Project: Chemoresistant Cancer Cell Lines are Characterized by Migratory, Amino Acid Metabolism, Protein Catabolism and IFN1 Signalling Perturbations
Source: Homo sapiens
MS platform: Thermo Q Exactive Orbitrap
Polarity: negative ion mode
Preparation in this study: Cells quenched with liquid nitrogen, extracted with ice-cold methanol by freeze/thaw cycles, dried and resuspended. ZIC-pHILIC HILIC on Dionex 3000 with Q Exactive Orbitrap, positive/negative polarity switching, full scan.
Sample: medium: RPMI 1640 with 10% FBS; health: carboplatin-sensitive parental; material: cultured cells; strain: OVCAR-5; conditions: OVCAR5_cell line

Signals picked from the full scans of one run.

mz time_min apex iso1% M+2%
132.8636 0.16 2.5e5 - -
220.7902 0.40 2.7e5 - -
292.8004 0.45 2.6e5 - -
98.9335 0.60 2.2e6 - -
321.7574 0.77 2.6e5 - -
670.4588 0.81 2.9e5 - -
219.8636 0.81 2.5e5 - -
98.9336 0.97 2.3e6 - -
414.5898 1.15 2.5e5 - -
114.9049 1.22 2.5e5 - -
98.9336 1.28 2.4e6 - -
292.8008 1.41 3.1e5 - -
185.1053 1.41 2.5e5 - -
98.9666 1.42 6.4e5 - -
98.9336 1.47 2.5e6 - -
292.7328 1.51 2.5e5 - -
311.7356 1.72 3.1e5 - -
98.9336 1.80 2.2e6 - -
672.4563 1.84 2.5e5 - -
475.6302 1.86 5.0e5 - -
98.9336 2.01 2.3e6 - -
221.8618 2.10 2.9e5 - -
232.7874 2.10 2.5e5 - -
98.9335 2.21 2.3e6 - -
477.6277 2.21 2.5e5 - -
96.9695 2.32 1.4e6 - -
388.6956 2.44 3.0e5 - -
96.9695 2.53 1.4e6 - -
292.8005 2.53 3.0e5 - -
221.8617 2.54 2.6e5 - -
98.9336 2.60 2.3e6 - -
294.7993 2.60 4.3e5 - -
184.9676 2.64 2.6e5 - -
185.1053 2.70 2.6e5 - -
515.3280 2.97 6.5e5 - -
585.5222 2.97 4.0e5 - -
865.4993 2.97 3.2e5 - -
332.1737 2.98 9.0e5 39 -
325.1661 2.98 4.7e5 - -
795.5144 2.98 4.6e5 - -
